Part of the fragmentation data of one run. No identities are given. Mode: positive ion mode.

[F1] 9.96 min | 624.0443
strong (>30%): 622.039
medium (5-30%): 477.997 540.015
weak (<5%): 393.977 558.024

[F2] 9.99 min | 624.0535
strong (>30%): 622.050
medium (5-30%): 456.003 478.004 540.024
weak (<5%): 393.984 558.034

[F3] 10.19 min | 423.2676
strong (>30%): 116.990 131.004 139.010 156.986 159.002 160.997 167.041 171.004 173.017 174.996 181.061 184.992 185.019 187.033 189.012 199.008 199.035 201.005 213.048 341.213 343.205 359.225

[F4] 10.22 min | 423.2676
strong (>30%): 131.005 140.007 159.002 160.997 167.045 171.002 173.018 174.997 177.009 181.060 184.992 185.017 187.033 189.015 191.009 195.076 199.032 341.213 359.222 377.235
medium (5-30%): 153.026 155.044

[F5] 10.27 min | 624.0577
strong (>30%): 622.054
medium (5-30%): 476.011 478.009 540.028 558.038
weak (<5%): 393.987

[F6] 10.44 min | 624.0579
strong (>30%): 622.053
medium (5-30%): 478.007 540.027 558.039

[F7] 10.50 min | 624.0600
strong (>30%): 622.054
medium (5-30%): 478.009 540.028
weak (<5%): 558.038

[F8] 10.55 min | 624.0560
strong (>30%): 622.053
medium (5-30%): 393.984 478.006 540.026
weak (<5%): 558.037 624.056

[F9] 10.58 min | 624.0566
strong (>30%): 622.054
medium (5-30%): 478.010 540.025 558.039 624.056
weak (<5%): 476.014

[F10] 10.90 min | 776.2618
strong (>30%): 355.084 356.085 357.085 359.043 372.119 373.116
medium (5-30%): 184.081 207.042 223.072 224.076 225.052 267.010 281.065 285.026 286.026 297.099 299.075 341.032 360.041 371.117 429.112 445.145

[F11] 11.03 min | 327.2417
strong (>30%): 327.242
medium (5-30%): 90.860 102.092 115.967 120.969 131.091 202.875 203.903 210.888 215.896 217.895 220.879 222.151 225.899 230.888 233.910 251.926 262.899 263.890 284.318 285.291 304.157

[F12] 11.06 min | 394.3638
strong (>30%): 394.362
medium (5-30%): 143.005 149.026 151.020 155.014 156.008 156.990 158.998 162.994 171.000 174.994 181.059 183.006 184.997 185.019 203.024 217.891 252.129 287.148 310.829 313.178 331.199

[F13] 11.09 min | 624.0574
strong (>30%): 622.054
medium (5-30%): 478.006 540.028
weak (<5%): 393.986 476.011 558.037

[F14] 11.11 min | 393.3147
strong (>30%): 134.104 149.031 159.001 173.015 231.063 393.315
medium (5-30%): 124.978 131.010 135.109 153.009 161.019 167.061 174.997 185.016 189.025 195.050 201.047 281.190 305.175 324.273 327.269 380.085

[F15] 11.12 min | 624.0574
strong (>30%): 622.056
medium (5-30%): 478.012 540.030
weak (<5%): 456.008 558.040

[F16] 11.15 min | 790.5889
strong (>30%): 184.079 605.572
medium (5-30%): 131.088 137.133 178.171 182.114 229.060 249.231 264.247 265.259 267.288 326.847 337.005 341.312 353.302 380.022 395.194 413.706 422.195 605.665 606.583 657.140

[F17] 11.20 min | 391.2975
strong (>30%): 149.029
medium (5-30%): 150.034

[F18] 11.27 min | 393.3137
strong (>30%): 149.030
medium (5-30%): 95.085 124.973 134.101 141.027 150.036 151.038 153.003 171.006 174.997 175.033 184.083 184.995 211.015 217.897 227.073 240.987 255.102 265.279 309.173 313.186 368.249

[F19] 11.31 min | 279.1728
strong (>30%): 149.032
medium (5-30%): 96.890 98.964 114.039 121.034 121.108 123.049 123.962 125.000 128.072 150.035 153.132 156.896 168.009 169.104 171.876 175.025 190.087 217.035 237.130 238.885 250.051

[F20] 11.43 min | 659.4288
strong (>30%): 659.429
medium (5-30%): 98.981 133.078 149.128 184.021 250.170 263.224 264.263 265.239 266.163 267.104 316.275 323.195 337.169 339.275 412.914 437.721 438.703 491.267 501.375 574.250 575.336

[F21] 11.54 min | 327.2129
strong (>30%): 215.879 327.212
medium (5-30%): 112.908 134.976 145.053 145.091 148.081 165.108 167.075 184.882 192.865 194.878 210.876 230.876 233.889 235.885 243.871 244.872 252.959 261.882 283.140 308.056

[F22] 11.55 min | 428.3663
strong (>30%): 428.365
medium (5-30%): 114.951 147.073 173.019 174.092 184.976 192.999 198.993 199.015 203.876 203.919 215.872 217.047 221.026 223.021 227.091 243.071 284.239 342.209 355.234 380.037 426.710

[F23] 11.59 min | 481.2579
strong (>30%): 481.256
medium (5-30%): 133.964 136.089 147.105 162.896 167.132 187.015 201.022 213.033 223.136 229.033 307.767 309.114 335.152 337.949 339.265 340.270 345.179 359.245 390.037 438.118 445.412

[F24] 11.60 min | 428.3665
strong (>30%): 428.365
medium (5-30%): 107.086 143.006 151.075 158.987 163.960 178.978 198.993 203.000 212.068 229.949 231.065 241.978 248.054 257.905 280.102 312.784 324.134 351.239 386.102 413.345 415.129

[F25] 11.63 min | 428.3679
strong (>30%): 428.365
medium (5-30%): 135.110 160.009 160.981 161.125 165.985 168.987 172.982 188.962 195.012 199.024 201.009 215.029 218.141 228.225 232.788 269.102 303.780 335.805 337.154 339.237 357.147

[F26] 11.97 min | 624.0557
strong (>30%): 622.050
medium (5-30%): 478.006 540.024 558.035
weak (<5%): 393.984

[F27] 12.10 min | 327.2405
strong (>30%): 327.241
medium (5-30%): 124.096 134.107 169.993 188.105 213.897 215.901 217.894 221.014 225.135 230.914 233.911 235.909 238.895 240.890 243.892 245.891 255.914 257.274 263.902 279.153 304.968

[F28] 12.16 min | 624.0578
strong (>30%): 622.052
medium (5-30%): 478.008 540.024 558.034

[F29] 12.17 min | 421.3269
strong (>30%): 149.029 365.259 421.327
medium (5-30%): 104.873 116.985 159.009 163.004 174.992 175.011 177.011 184.083 184.893 211.023 240.101 295.046 300.817 309.200 342.927 349.191 366.342 377.228 397.064

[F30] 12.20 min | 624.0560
strong (>30%): 622.050
medium (5-30%): 478.005 540.024
weak (<5%): 476.011 558.037

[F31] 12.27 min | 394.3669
strong (>30%): 134.104 394.367
medium (5-30%): 112.991 120.050 131.003 135.110 142.041 143.004 145.077 149.030 151.132 165.178 173.099 189.111 191.022 198.198 213.157 229.072 281.127 322.267 331.196 354.798

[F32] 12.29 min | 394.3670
strong (>30%): 394.367
medium (5-30%): 115.971 134.103 173.018 323.276
weak (<5%): 106.077 120.074 132.965 143.133 149.028 150.038 156.985 159.006 165.002 170.998 176.978 184.083 202.034 333.994 339.231 351.220 391.410

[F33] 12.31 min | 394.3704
strong (>30%): 394.371
medium (5-30%): 134.104
weak (<5%): 106.070 115.970 135.111 314.230 322.272 323.279 324.281

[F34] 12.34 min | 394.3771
strong (>30%): 394.377
medium (5-30%): 134.106
weak (<5%): 135.110 252.194 322.278 323.286 323.322 324.286

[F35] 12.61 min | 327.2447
strong (>30%): 327.244
medium (5-30%): 95.089 100.078 114.098 124.093 155.094 158.196 165.124 182.161 186.240 194.883 196.084 203.876 212.888 220.887 228.900 233.909 238.891 256.270 256.904 313.194 325.231

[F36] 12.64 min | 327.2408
strong (>30%): 327.241
medium (5-30%): 115.967 117.971 130.124 165.122 172.997 175.873 186.227 192.877 194.873 197.102 198.223 222.868 228.901 233.906 235.903 238.886 246.915 251.916 263.903 265.262 325.225

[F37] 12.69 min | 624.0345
strong (>30%): 622.030
medium (5-30%): 477.990 540.006 558.017
weak (<5%): 393.972 475.994

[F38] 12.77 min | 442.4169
strong (>30%): 442.417
weak (<5%): 110.940 115.061 149.098 172.915 175.078 222.016 229.043 242.164 245.059 254.078 254.179 263.814 268.087 271.122 336.195 365.343 392.113 408.261 426.358 437.745 440.524

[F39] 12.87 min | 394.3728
strong (>30%): 394.372
medium (5-30%): 110.909 116.063 134.104 149.034 161.139 162.069 172.997 175.001 187.129 207.112 225.142 229.123 237.240 241.098 243.220 261.058 265.273 269.127 300.182 376.965 391.419

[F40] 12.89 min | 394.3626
strong (>30%): 134.099 394.362
medium (5-30%): 118.981 125.070 131.003 149.055 149.147 164.087 189.013 191.123 209.196 210.134 220.149 227.186 238.097 259.136 269.089 322.265 323.278 336.198 351.047 354.373

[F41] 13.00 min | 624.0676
strong (>30%): 622.064
medium (5-30%): 478.015 540.036
weak (<5%): 476.018 558.046

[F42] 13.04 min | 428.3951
strong (>30%): 428.393
medium (5-30%): 156.981 166.986 179.112 185.010 187.158 197.070 205.021 205.172 209.197 221.143 244.101 246.190 262.218 292.801 299.160 310.282 311.021 315.208 412.370 413.378 415.152

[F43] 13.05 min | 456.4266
strong (>30%): 456.426
medium (5-30%): 102.034 111.117 121.063 134.109 148.129 172.137 184.891 188.073 190.910 242.040 246.193 246.761 253.792 272.213 293.948 301.135 337.205 347.195 415.274 453.449 454.393

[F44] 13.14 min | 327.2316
strong (>30%): 327.232
medium (5-30%): 98.988 115.967 117.058 121.099 151.081 158.965 181.103 192.874 202.870 210.886 212.106 217.885 230.894 233.905 234.073 238.893 240.889 243.878 256.267 270.171 325.217

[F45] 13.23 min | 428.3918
strong (>30%): 428.392
medium (5-30%): 135.081 147.113 151.079 158.038 172.117 174.990 176.983 185.084 218.127 235.090 237.165 302.251 314.192 327.235 329.219 344.173 356.300 385.171 386.191 413.401 426.365

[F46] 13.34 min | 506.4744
strong (>30%): 506.473
medium (5-30%): 119.088 143.016 161.121 170.995 281.137 282.138 291.184 318.165 421.241 435.364 503.443
weak (<5%): 151.149 181.162 184.117 243.063 292.128 336.264 350.276 351.282 461.446 504.379

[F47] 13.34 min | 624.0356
strong (>30%): 622.032
medium (5-30%): 477.996 540.009 558.019 624.033
weak (<5%): 475.995

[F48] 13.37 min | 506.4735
strong (>30%): 506.476
medium (5-30%): 134.096 140.067 162.013 179.182 189.165 193.070 241.123 246.220 271.096 280.141 281.174 313.150 327.243 340.362 405.404 458.346 473.128 474.249 475.314 504.288 504.439

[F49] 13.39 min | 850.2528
strong (>30%): 299.061 341.022 355.072 359.033 371.102 429.091
medium (5-30%): 149.047 223.065 225.048 281.053 285.013 297.086 300.065 356.072 357.067 360.033 373.098 374.101 431.086 445.122 446.122 504.129

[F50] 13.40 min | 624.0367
strong (>30%): 622.032
medium (5-30%): 477.991 540.009 558.018
weak (<5%): 393.970 455.990

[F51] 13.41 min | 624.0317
strong (>30%): 622.032
medium (5-30%): 477.989 540.008 558.020
weak (<5%): 455.988 475.997

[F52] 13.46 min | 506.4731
strong (>30%): 506.474
weak (<5%): 95.983 134.094 155.107 171.028 210.139 225.238 228.027 232.107 246.217 254.252 273.162 274.326 307.250 364.297 378.323 407.757 434.378 435.378 450.363 451.410 504.437

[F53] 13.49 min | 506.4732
strong (>30%): 506.474
weak (<5%): 135.096 158.963 210.131 235.133 246.222 256.119 297.184 307.229 322.055 322.251 323.266 327.227 378.313 391.033 394.357 434.378 435.383 449.318 454.956 480.668 500.875

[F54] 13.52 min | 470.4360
strong (>30%): 470.438
medium (5-30%): 109.098 134.107 149.031 191.180 192.797 211.028 211.132 233.104 233.186 234.794 246.118 246.189 247.186 289.991 397.173 417.349 422.449 468.412
weak (<5%): 259.096 425.470 427.157

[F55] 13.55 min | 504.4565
strong (>30%): 336.269 504.456
medium (5-30%): 140.079 191.177 196.112 216.085 224.141 246.150 306.804 308.240 309.247 322.259 335.254 337.274 376.301 447.388 487.162 501.378
weak (<5%): 270.017 292.335 307.230 464.662

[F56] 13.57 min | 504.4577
strong (>30%): 336.269 504.457
medium (5-30%): 172.033 196.112 219.167 224.147 247.233 306.226 307.235 308.239 322.258 323.258 334.256 337.269 376.298 393.332 420.821 448.390 456.255 474.461 501.383 502.367

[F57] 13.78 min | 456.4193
strong (>30%): 456.418
medium (5-30%): 109.067 115.861 116.982 119.090 176.061 221.146 288.159 310.110 316.164 325.054 328.255 338.219 342.275 345.225 389.195 398.239 413.969 414.284 447.133 453.197 453.422

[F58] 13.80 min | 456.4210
strong (>30%): 456.422
medium (5-30%): 158.960 185.113 190.101 190.902 197.802 203.019 211.762 260.171 261.112 273.214 285.284 314.780 329.149 344.215 418.300 426.367 454.197 454.451
weak (<5%): 368.154 415.049 450.059

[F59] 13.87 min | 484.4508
strong (>30%): 484.450
medium (5-30%): 176.082 191.075 193.122 197.067 259.194 303.152 306.236 315.189 316.156 316.191 327.143 369.089 371.208 417.235 417.405 428.771 437.085 439.240 450.518 482.438 482.569

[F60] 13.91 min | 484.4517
strong (>30%): 484.450
medium (5-30%): 158.960 173.166 189.980 190.087 195.133 211.021 216.140 233.073 235.101 246.183 255.060 267.247 315.195 317.160 327.221 336.273 371.203 400.861 417.056 432.972 454.408

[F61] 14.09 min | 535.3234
strong (>30%): 535.320
medium (5-30%): 159.082 181.008 199.058 210.014 288.123 313.115 330.107 339.150 355.119 401.301 423.361 437.299 450.115 491.255 491.344 501.472 517.530 532.384 533.323 533.373 533.473

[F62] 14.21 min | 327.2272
strong (>30%): 327.227
medium (5-30%): 114.093 119.960 124.089 126.962 140.987 160.006 171.003 186.225 187.110 215.887 215.908 216.913 224.860 232.859 233.901 234.902 243.881 246.905 263.895 284.229 289.180

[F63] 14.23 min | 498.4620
strong (>30%): 498.462
medium (5-30%): 118.963 124.967 132.987 143.070 170.157 186.008 189.002 199.027 221.232 245.184 246.178 267.164 319.187 324.958 396.445 430.206 453.325 455.893 464.824 488.246 496.374

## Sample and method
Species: Homo sapiens
Acquired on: maXis
Material: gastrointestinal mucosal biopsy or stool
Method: organic extract, maXis
Data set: Human dataset
Keywords: Human, Gastrointestinal tract
